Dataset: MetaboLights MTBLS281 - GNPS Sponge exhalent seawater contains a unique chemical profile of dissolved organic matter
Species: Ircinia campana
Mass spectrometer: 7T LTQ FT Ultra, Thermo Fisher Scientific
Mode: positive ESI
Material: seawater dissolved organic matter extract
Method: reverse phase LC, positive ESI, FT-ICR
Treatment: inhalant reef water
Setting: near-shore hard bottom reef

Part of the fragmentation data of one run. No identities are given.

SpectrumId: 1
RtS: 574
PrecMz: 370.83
m/z	relative abundance
309.041	6.2
311.254	7.2
324.086	10.0
325.092	16.6
326.181	19.1
327.194	11.9
334.148	12.1
335.024	16.2
342.131	10.5
343.109	10.5
352.159	100.0
353.141	89.8
354.053	9.5
361.977	7.0

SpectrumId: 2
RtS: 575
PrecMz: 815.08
m/z	relative abundance
676.056	10.8
734.689	13.5
752.188	8.5
753.124	11.6
769.459	8.8
770.298	18.6
771.145	24.5
778.133	9.7
779.049	25.8
783.677	10.8
784.579	12.1
796.317	100.0
797.310	83.0
802.629	12.1

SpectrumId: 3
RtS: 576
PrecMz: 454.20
m/z	relative abundance
220.111	21.6
248.108	6.9
262.081	8.8
263.114	6.5
276.062	7.3
334.259	16.3
392.161	100.0
393.176	20.9
410.138	39.9
411.192	9.5
418.291	14.9
435.179	9.6
436.202	41.1
437.159	10.5

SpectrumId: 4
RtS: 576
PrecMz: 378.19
m/z	relative abundance
332.122	5.7
333.069	6.3
334.148	7.0
342.200	5.5
359.220	13.4
360.135	100.0
361.144	29.1

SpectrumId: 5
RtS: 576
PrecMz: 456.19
m/z	relative abundance
220.176	20.8
262.110	8.7
263.100	14.0
334.266	17.9
393.169	52.2
394.195	100.0
395.097	22.7
411.165	25.1
412.200	50.7
418.226	12.7
419.312	10.4
437.241	23.1
438.170	81.7
439.143	22.3

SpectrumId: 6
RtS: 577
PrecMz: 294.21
m/z	relative abundance
178.986	4.9
189.182	5.1
199.157	14.8
213.066	15.8
217.104	8.1
231.101	16.9
241.139	21.0
248.133	12.2
249.180	15.6
250.072	5.7
258.154	66.7
259.111	100.0
276.137	49.9
277.097	13.8

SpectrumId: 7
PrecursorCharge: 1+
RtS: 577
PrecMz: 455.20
m/z	relative abundance
220.176	29.3
263.122	12.4
334.145	22.3
392.193	100.0
393.172	46.1
394.203	59.1
410.176	49.5
411.115	18.3
412.200	20.4
418.156	27.2
419.090	11.8
436.185	30.2
437.182	33.6
438.174	15.3

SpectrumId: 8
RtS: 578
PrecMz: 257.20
m/z	relative abundance
113.964	68.5
194.927	4.9
198.095	39.9
210.979	18.7
213.090	9.3
214.205	5.4
215.148	10.0
220.932	10.0
224.930	6.3
229.022	9.2
230.050	6.6
238.020	6.9
238.990	100.0
240.098	70.1

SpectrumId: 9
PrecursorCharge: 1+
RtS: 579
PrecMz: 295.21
m/z	relative abundance
231.163	4.3
233.218	6.3
235.082	7.7
242.141	5.7
248.115	4.6
249.081	16.6
250.142	7.5
251.120	10.6
259.154	34.2
260.130	28.7
267.043	6.4
276.233	8.2
277.144	100.0
278.072	14.7

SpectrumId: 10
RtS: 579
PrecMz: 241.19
m/z	relative abundance
165.044	4.4
180.034	9.9
181.057	8.3
199.915	5.5
205.024	5.3
223.025	100.0
224.121	39.9

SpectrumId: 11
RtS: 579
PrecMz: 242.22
m/z	relative abundance
87.980	12.4
180.092	6.8
182.008	8.4
196.085	9.6
198.061	9.2
200.181	7.1
206.070	6.0
209.973	15.3
213.996	8.5
224.069	100.0
225.095	27.6

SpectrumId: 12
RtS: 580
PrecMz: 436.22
m/z	relative abundance
125.941	16.3
168.180	7.1
170.008	41.0
319.236	5.9
363.062	100.0
375.196	17.7
390.117	6.0
391.348	6.1
392.229	14.5
400.198	10.7
401.096	9.8
417.170	15.4
418.125	98.0
419.105	26.9
